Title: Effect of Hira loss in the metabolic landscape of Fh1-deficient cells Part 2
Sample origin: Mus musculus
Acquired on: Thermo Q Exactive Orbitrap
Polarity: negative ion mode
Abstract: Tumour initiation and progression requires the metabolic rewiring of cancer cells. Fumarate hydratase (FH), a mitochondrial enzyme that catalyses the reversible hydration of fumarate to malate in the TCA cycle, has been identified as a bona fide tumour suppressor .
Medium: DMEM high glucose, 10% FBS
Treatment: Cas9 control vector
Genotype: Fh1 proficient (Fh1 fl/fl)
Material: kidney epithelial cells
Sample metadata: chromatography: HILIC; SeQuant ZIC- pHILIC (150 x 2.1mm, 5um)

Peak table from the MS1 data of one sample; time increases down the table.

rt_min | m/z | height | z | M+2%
1.66 | 372.126 | 1.1e5 | - | -
1.66 | 401.187 | 1.0e5 | - | -
1.68 | 281.099 | 9.1e5 | 1 | -
1.68 | 456.236 | 1.7e5 | - | -
1.68 | 215.056 | 1.4e5 | - | -
1.68 | 254.080 | 1.2e5 | - | -
1.68 | 144.012 | 9.6e4 | - | -
1.68 | 100.004 | 8.2e4 | - | -
1.70 | 100.023 | 1.6e5 | - | -
1.70 | 174.023 | 1.3e5 | - | -
1.70 | 240.086 | 1.2e5 | - | -
1.70 | 300.028 | 1.1e5 | - | -
1.70 | 94.993 | 9.8e4 | - | -
1.70 | 480.172 | 9.5e4 | - | -
1.70 | 316.081 | 8.6e4 | - | -
1.72 | 298.030 | 1.1e5 | - | -
1.72 | 614.356 | 9.9e4 | - | -
1.72 | 564.137 | 9.9e4 | - | -
1.72 | 139.007 | 9.5e4 | - | -
1.74 | 286.014 | 1.0e5 | - | -
1.74 | 375.031 | 9.8e4 | - | -
1.74 | 105.961 | 8.4e4 | - | -
1.76 | 165.019 | 3.7e5 | 1 | -
1.76 | 103.015 | 9.5e4 | - | -
1.79 | 144.067 | 1.6e5 | - | -
1.81 | 216.088 | 1.3e5 | - | -
1.81 | 174.077 | 1.1e5 | - | -
1.81 | 203.104 | 9.3e4 | - | -
1.83 | 177.023 | 9.0e4 | - | -
1.83 | 142.917 | 8.7e4 | - | -
1.85 | 154.037 | 1.5e5 | - | -
1.87 | 128.035 | 1.0e6 | - | -
1.87 | 190.072 | 1.0e6 | 1 | -
1.87 | 130.051 | 5.2e5 | - | -
1.87 | 118.051 | 3.7e5 | - | -
1.87 | 164.035 | 2.2e5 | - | -
1.87 | 146.046 | 1.7e5 | - | -
1.89 | 206.047 | 3.5e5 | - | -
1.89 | 377.143 | 2.2e5 | - | -
1.89 | 250.037 | 1.9e5 | - | -
1.89 | 290.029 | 9.6e4 | - | -
1.91 | 170.997 | 6.9e5 | - | -
1.91 | 91.040 | 3.2e5 | - | -
1.91 | 259.130 | 2.7e5 | - | -
1.91 | 355.098 | 1.3e5 | - | -
1.91 | 162.960 | 8.7e4 | - | -
1.93 | 160.062 | 4.8e5 | - | -
1.97 | 103.999 | 4.5e5 | - | -
1.97 | 312.012 | 1.1e5 | - | -
1.99 | 109.041 | 9.9e4 | - | -
1.99 | 339.182 | 8.8e4 | - | -
2.02 | 141.924 | 9.5e4 | - | -
2.04 | 203.002 | 8.4e4 | - | -
2.06 | 73.030 | 8.4e5 | - | -
2.06 | 102.064 | 5.2e5 | - | -
2.08 | 74.991 | 3.6e5 | - | -
2.08 | 172.991 | 1.2e5 | - | -
2.10 | 75.026 | 1.6e5 | - | -
2.10 | 272.019 | 1.3e5 | - | -
2.10 | 219.186 | 1.0e5 | - | -
2.12 | 93.019 | 1.4e5 | - | -
2.12 | 108.996 | 9.8e4 | - | -
2.14 | 112.999 | 8.6e4 | - | -
2.16 | 217.083 | 1.8e5 | - | -
2.16 | 124.122 | 9.5e4 | - | -
2.18 | 219.164 | 1.2e5 | - | -
2.23 | 75.011 | 5.5e5 | - | -
2.23 | 75.015 | 3.0e5 | - | -
2.23 | 115.004 | 1.3e5 | - | -
2.23 | 264.161 | 8.6e4 | - | -
2.25 | 103.999 | 4.9e5 | - | -
2.25 | 75.002 | 2.0e5 | - | -
2.25 | 75.012 | 1.4e5 | - | -
2.27 | 219.103 | 5.1e5 | - | -
2.27 | 227.072 | 1.7e5 | - | -
2.27 | 132.924 | 8.9e4 | - | -
2.29 | 249.150 | 4.8e5 | 1 | -
2.29 | 139.023 | 9.4e4 | - | -
2.31 | 98.949 | 1.5e5 | - | -
2.33 | 128.035 | 1.1e6 | - | -
2.33 | 74.991 | 3.2e5 | - | -
2.35 | 75.013 | 2.0e5 | - | -
2.35 | 108.022 | 1.0e5 | - | -
2.37 | 244.171 | 1.6e5 | - | -
2.37 | 219.185 | 1.1e5 | - | -
2.39 | 75.014 | 1.1e5 | - | -
2.39 | 240.051 | 1.0e5 | - | -
2.41 | 188.986 | 4.6e5 | - | -
2.41 | 177.092 | 1.5e5 | - | -
2.43 | 269.249 | 8.6e4 | - | -
2.43 | 109.030 | 8.4e4 | - | -
2.46 | 281.249 | 6.4e5 | 1 | -
2.46 | 241.145 | 3.1e5 | - | -
2.46 | 444.199 | 1.3e5 | - | -
2.46 | 330.172 | 9.8e4 | - | -
2.48 | 293.176 | 9.7e5 | 1 | -
2.48 | 382.207 | 8.6e4 | - | -
2.50 | 262.145 | 1.5e5 | - | -
2.50 | 779.565 | 9.9e4 | - | -
2.52 | 791.529 | 1.9e5 | - | -
2.52 | 806.593 | 1.7e5 | - | -
2.52 | 303.145 | 1.1e5 | - | -
2.52 | 830.593 | 9.6e4 | - | -
2.52 | 261.113 | 9.2e4 | - | -
2.54 | 821.576 | 5.2e5 | 1 | -
2.54 | 847.592 | 3.5e5 | - | -
2.54 | 100.986 | 3.1e5 | - | -
2.54 | 307.167 | 2.0e5 | - | -
2.54 | 748.530 | 1.9e5 | - | -
2.54 | 761.547 | 1.7e5 | - | -
2.54 | 746.514 | 1.5e5 | - | -
2.54 | 870.588 | 1.4e5 | 1 | -
2.54 | 868.573 | 1.4e5 | 1 | -
2.54 | 766.525 | 1.2e5 | - | -
2.54 | 760.516 | 1.1e5 | - | -
2.54 | 111.045 | 8.7e4 | - | -
2.54 | 80.012 | 8.6e4 | - | -
2.54 | 849.606 | 8.2e4 | - | -
2.56 | 239.140 | 1.1e6 | 1 | -
2.56 | 818.557 | 9.9e5 | 1 | -
2.56 | 763.562 | 4.1e5 | 1 | 14
2.56 | 386.183 | 3.2e5 | 1 | -
2.56 | 764.509 | 2.7e5 | 1 | -
2.56 | 235.122 | 1.9e5 | - | -
2.56 | 269.103 | 1.7e5 | - | -
2.56 | 816.542 | 1.7e5 | 1 | -
2.56 | 845.576 | 1.4e5 | - | -
2.56 | 804.578 | 1.4e5 | - | -
2.56 | 806.556 | 1.1e5 | - | -
2.56 | 872.604 | 1.0e5 | - | -
2.56 | 828.578 | 1.0e5 | - | -
2.58 | 285.135 | 7.0e5 | 1 | -
2.58 | 381.204 | 4.1e5 | - | -
2.58 | 135.971 | 3.7e5 | - | -
2.58 | 842.557 | 2.0e5 | - | -
2.58 | 778.562 | 1.9e5 | - | -
2.58 | 105.936 | 1.8e5 | - | -
2.58 | 137.024 | 1.5e5 | - | -
2.58 | 747.519 | 1.4e5 | - | -
2.58 | 750.547 | 1.3e5 | 1 | -
2.58 | 328.156 | 1.3e5 | - | -
2.58 | 219.167 | 1.1e5 | - | -
2.58 | 807.597 | 9.7e4 | - | -
2.58 | 776.547 | 8.8e4 | - | -
2.60 | 582.342 | 7.9e5 | - | -
2.60 | 238.109 | 7.7e5 | 1 | -
2.60 | 115.040 | 7.0e5 | - | -
2.60 | 500.279 | 6.5e5 | - | -
2.60 | 436.284 | 4.4e5 | - | -
2.60 | 114.936 | 4.3e5 | - | -
2.60 | 584.358 | 4.3e5 | 1 | -
2.60 | 790.525 | 3.9e5 | - | -
2.60 | 524.279 | 3.7e5 | 1 | -
2.60 | 227.093 | 3.3e5 | - | -
2.60 | 848.601 | 2.3e5 | - | -
2.60 | 526.295 | 1.9e5 | - | -
2.60 | 722.515 | 1.7e5 | 1 | -
2.60 | 885.552 | 1.6e5 | 1 | -
2.60 | 448.213 | 1.5e5 | - | -
2.60 | 194.119 | 1.4e5 | - | -
2.60 | 219.164 | 1.3e5 | - | -
2.60 | 342.135 | 1.3e5 | - | -
2.60 | 112.986 | 1.1e5 | - | -
2.60 | 788.548 | 1.1e5 | - | -
2.60 | 109.041 | 1.1e5 | - | -
2.60 | 207.012 | 9.5e4 | - | -
2.60 | 749.534 | 8.8e4 | - | -
2.60 | 254.104 | 8.6e4 | - | -
2.60 | 325.185 | 8.3e4 | - | -
2.60 | 275.093 | 8.3e4 | - | -
2.62 | 621.306 | 1.1e6 | 1 | -
2.62 | 154.087 | 8.5e5 | 1 | -
2.62 | 391.286 | 7.4e5 | - | -
2.62 | 554.311 | 5.5e5 | 1 | -
2.62 | 117.019 | 5.3e5 | - | -
2.62 | 478.294 | 4.2e5 | - | -
2.62 | 152.072 | 3.6e5 | - | -
2.62 | 452.279 | 3.1e5 | - | -
2.62 | 542.347 | 2.7e5 | - | -
2.62 | 260.129 | 2.6e5 | - | -
2.62 | 116.935 | 2.0e5 | - | -
2.62 | 193.051 | 1.6e5 | - | -
2.62 | 83.025 | 1.1e5 | - | -
2.62 | 239.093 | 1.0e5 | - | -
2.62 | 82.030 | 9.8e4 | - | -
2.62 | 462.300 | 9.3e4 | - | -
2.62 | 163.040 | 8.9e4 | - | -
2.64 | 404.189 | 1.0e6 | 1 | -
2.64 | 157.051 | 1.0e6 | - | -
2.64 | 98.025 | 7.6e5 | - | -
2.64 | 162.903 | 6.6e5 | - | -
2.64 | 174.059 | 6.6e5 | - | -
2.64 | 522.284 | 5.8e5 | - | -
2.64 | 110.025 | 5.5e5 | - | -
2.64 | 619.290 | 5.4e5 | - | -
2.64 | 569.274 | 5.1e5 | - | -
2.64 | 143.071 | 4.3e5 | - | -
2.64 | 158.082 | 4.1e5 | - | -
2.64 | 397.199 | 4.1e5 | - | -
2.64 | 131.071 | 3.9e5 | - | -
2.64 | 80.965 | 3.9e5 | - | -
2.64 | 223.109 | 3.7e5 | - | -
2.64 | 159.066 | 3.4e5 | - | -
2.64 | 180.034 | 3.2e5 | - | -
2.64 | 170.082 | 3.0e5 | - | -
2.64 | 571.290 | 3.0e5 | - | -
2.64 | 524.300 | 3.0e5 | - | -
2.64 | 281.060 | 2.9e5 | - | -
2.64 | 265.148 | 2.6e5 | - | -
2.64 | 173.046 | 2.2e5 | - | -
2.64 | 125.061 | 1.2e5 | - | -
2.64 | 165.055 | 1.2e5 | - | -
2.64 | 187.098 | 1.1e5 | - | -
2.64 | 159.103 | 1.1e5 | - | -
2.64 | 173.118 | 1.1e5 | - | -
2.64 | 215.093 | 1.0e5 | - | -
2.64 | 269.140 | 1.0e5 | - | -
2.64 | 173.082 | 9.4e4 | - | -
2.64 | 126.056 | 8.9e4 | - | -
2.66 | 378.242 | 7.3e5 | - | -
2.66 | 226.109 | 7.1e5 | - | -
2.66 | 153.072 | 6.9e5 | - | -
2.66 | 146.028 | 6.2e5 | - | -
2.66 | 194.049 | 5.6e5 | - | -
2.66 | 106.041 | 5.3e5 | - | -
2.66 | 99.009 | 4.9e5 | - | -
2.66 | 122.033 | 4.6e5 | - | -
2.66 | 187.109 | 4.6e5 | - | -
2.66 | 142.051 | 3.9e5 | - | -
2.66 | 217.119 | 3.7e5 | - | -
2.66 | 156.067 | 3.6e5 | - | -
2.66 | 143.035 | 3.2e5 | - | -
2.66 | 147.066 | 3.1e5 | - | -
2.66 | 145.051 | 3.0e5 | - | -
2.66 | 224.093 | 2.6e5 | - | -
2.66 | 199.098 | 2.6e5 | - | -
2.66 | 199.061 | 2.0e5 | - | -
2.66 | 125.036 | 1.4e5 | - | -
2.66 | 233.103 | 1.3e5 | - | -
2.66 | 96.960 | 1.2e5 | - | -
2.66 | 145.087 | 1.2e5 | - | -
2.66 | 102.019 | 1.2e5 | - | -
2.66 | 196.098 | 1.1e5 | - | -
2.66 | 141.056 | 1.1e5 | - | -
2.66 | 175.098 | 8.7e4 | - | -
2.66 | 139.007 | 8.5e4 | - | -
2.69 | 254.698 | 3.6e5 | - | -
2.69 | 375.031 | 9.2e4 | - | -
2.69 | 95.025 | 8.6e4 | - | -
2.71 | 123.902 | 1.3e5 | - | -
2.71 | 138.056 | 1.3e5 | - | -
2.71 | 137.036 | 1.2e5 | - | -
2.71 | 454.318 | 1.1e5 | - | -
2.73 | 150.056 | 8.9e5 | - | -
2.73 | 345.127 | 6.9e5 | - | -
2.73 | 406.199 | 3.7e5 | - | -
2.73 | 379.155 | 2.9e5 | - | -
2.73 | 136.040 | 9.7e4 | - | -
2.75 | 96.970 | 4.8e5 | - | -
2.75 | 201.088 | 4.7e5 | - | -
2.75 | 162.023 | 1.2e5 | - | -
2.75 | 158.046 | 1.1e5 | - | -
2.75 | 267.091 | 8.9e4 | - | -
2.77 | 89.025 | 1.1e6 | - | -
2.77 | 136.991 | 8.9e4 | - | -
2.79 | 159.030 | 9.3e4 | - | -
2.81 | 204.067 | 3.2e5 | - | -
2.81 | 426.287 | 1.8e5 | - | -
2.81 | 112.041 | 1.7e5 | - | -
2.81 | 411.157 | 1.2e5 | - | -
2.81 | 211.061 | 9.5e4 | - | -
2.83 | 230.140 | 9.0e4 | - | -
2.88 | 255.089 | 2.1e5 | 1 | -
2.88 | 253.217 | 8.4e4 | - | -
2.88 | 185.046 | 8.1e4 | - | -
2.90 | 187.061 | 1.2e5 | - | -
2.90 | 219.187 | 1.2e5 | - | -
2.92 | 75.009 | 1.1e6 | - | -
2.92 | 160.062 | 8.4e5 | 1 | -
2.92 | 252.088 | 2.2e5 | - | -
2.92 | 88.040 | 1.9e5 | - | -
2.92 | 186.041 | 9.9e4 | - | -
2.94 | 133.051 | 8.8e4 | - | -
2.94 | 379.173 | 8.6e4 | - | -
2.94 | 87.011 | 8.2e4 | - | -
2.96 | 88.049 | 1.3e5 | - | -
2.98 | 111.020 | 7.0e5 | - | -
2.98 | 402.193 | 4.6e5 | 1 | -
2.98 | 146.082 | 2.3e5 | - | -
2.98 | 262.067 | 1.4e5 | - | -
2.98 | 223.119 | 1.1e5 | - | -
3.00 | 281.099 | 8.8e5 | 1 | -
3.00 | 179.035 | 7.3e5 | 1 | -
3.00 | 429.192 | 4.6e5 | 1 | -
3.00 | 132.013 | 3.8e5 | - | -
3.00 | 298.030 | 2.9e5 | - | -
3.00 | 80.965 | 2.6e5 | - | -
3.00 | 316.081 | 1.0e5 | - | -
3.02 | 129.056 | 4.4e5 | - | -
3.02 | 240.086 | 4.2e5 | 1 | -
3.02 | 456.236 | 3.9e5 | 1 | -
3.02 | 459.197 | 3.2e5 | 1 | -
3.02 | 107.050 | 2.6e5 | - | -
3.02 | 318.029 | 9.4e4 | - | -
3.02 | 254.080 | 8.5e4 | - | -
3.04 | 73.030 | 1.0e6 | - | -
3.04 | 277.018 | 3.6e5 | - | -
3.04 | 300.028 | 2.4e5 | - | -
3.04 | 451.174 | 1.2e5 | - | -
3.07 | 85.030 | 5.9e5 | 1 | -
3.07 | 347.146 | 3.3e5 | 1 | -
3.07 | 369.128 | 1.1e5 | - | -
3.07 | 175.061 | 1.0e5 | - | -
3.11 | 88.040 | 3.4e5 | - | -
3.11 | 100.004 | 9.8e4 | - | -
3.11 | 363.141 | 9.3e4 | - | -
3.13 | 144.030 | 3.5e5 | - | -
3.13 | 180.034 | 2.6e5 | - | -
3.15 | 110.976 | 2.8e5 | - | -
3.15 | 249.063 | 1.2e5 | - | -
3.17 | 180.042 | 8.7e4 | - | -
3.19 | 206.047 | 2.6e5 | - | -
3.19 | 250.037 | 1.6e5 | - | -
3.19 | 272.019 | 8.5e4 | - | -
3.21 | 196.073 | 2.7e5 | - | -
3.21 | 219.164 | 1.2e5 | - | -
3.23 | 85.030 | 5.5e5 | - | -
3.23 | 144.067 | 2.6e5 | - | -
3.23 | 169.062 | 8.2e4 | - | -
3.26 | 203.104 | 1.6e5 | - | -
3.28 | 95.980 | 9.1e4 | - | -
3.32 | 208.119 | 4.6e5 | 1 | -
3.32 | 94.030 | 8.7e4 | - | -
3.32 | 288.120 | 8.2e4 | - | -
3.34 | 216.088 | 2.0e5 | - | -
3.34 | 337.162 | 1.8e5 | - | -
3.34 | 202.072 | 1.1e5 | - | -
3.36 | 98.025 | 6.7e5 | - | -
3.38 | 331.115 | 8.2e4 | - | -
3.38 | 190.037 | 8.2e4 | - | -
3.40 | 82.954 | 4.2e5 | - | -
3.40 | 84.951 | 1.2e5 | - | -
3.42 | 190.010 | 1.0e5 | - | -
3.45 | 130.087 | 3.1e5 | - | -
3.45 | 377.143 | 2.1e5 | - | -
3.45 | 199.072 | 1.4e5 | - | -
3.47 | 196.029 | 2.7e5 | - | -
3.47 | 355.098 | 1.3e5 | - | -
3.49 | 258.079 | 1.0e5 | - | -
3.55 | 317.079 | 2.3e5 | - | -
3.55 | 128.030 | 1.8e5 | - | -
3.55 | 237.092 | 9.8e4 | - | -
3.55 | 150.023 | 8.8e4 | - | -
3.57 | 100.986 | 2.1e5 | - | -
3.57 | 180.067 | 1.1e5 | - | -
3.59 | 186.046 | 8.6e5 | - | -
3.59 | 302.001 | 2.5e5 | - | -
3.59 | 190.051 | 1.1e5 | - | -
3.59 | 199.038 | 1.0e5 | - | -
3.59 | 211.061 | 1.0e5 | - | -
3.59 | 144.067 | 9.5e4 | - | -
3.59 | 159.103 | 9.3e4 | - | -
3.61 | 235.073 | 4.1e5 | - | -
3.61 | 140.072 | 3.6e5 | - | -
3.61 | 89.015 | 2.1e5 | - | -
3.61 | 89.030 | 2.1e5 | - | -
3.61 | 292.141 | 1.8e5 | - | -
3.61 | 307.167 | 1.5e5 | - | -
3.61 | 288.986 | 1.5e5 | - | -
3.61 | 185.118 | 1.0e5 | - | -
3.61 | 242.104 | 9.6e4 | - | -
3.63 | 96.970 | 5.7e5 | - | -
3.63 | 164.064 | 5.2e5 | - | -
3.63 | 89.033 | 4.8e5 | - | -
3.63 | 89.029 | 4.2e5 | - | -
3.63 | 338.038 | 3.5e5 | - | -
3.63 | 249.049 | 1.9e5 | - | -
3.63 | 221.150 | 1.4e5 | - | -
3.63 | 248.054 | 1.3e5 | - | -
3.63 | 391.126 | 1.2e5 | - | -
3.63 | 148.062 | 1.1e5 | - | -
3.63 | 128.050 | 1.1e5 | - | -
3.63 | 328.156 | 1.1e5 | - | -
3.63 | 215.093 | 1.0e5 | - | -
3.63 | 218.046 | 8.6e4 | - | -
3.65 | 89.027 | 8.5e5 | - | -
3.65 | 221.012 | 7.8e5 | - | -
3.65 | 222.044 | 5.9e5 | - | -
3.65 | 173.093 | 2.6e5 | - | -
3.65 | 226.109 | 2.3e5 | - | -
3.65 | 259.130 | 2.0e5 | - | -
3.65 | 538.194 | 1.7e5 | 1 | -
3.65 | 71.014 | 1.5e5 | - | -
3.65 | 244.119 | 1.5e5 | - | -
3.65 | 294.180 | 1.4e5 | - | -
3.65 | 207.078 | 1.3e5 | - | -
3.65 | 526.184 | 8.7e4 | - | -
3.65 | 194.906 | 8.7e4 | - | -
3.65 | 502.158 | 8.6e4 | - | -
3.67 | 375.160 | 7.6e5 | 1 | -
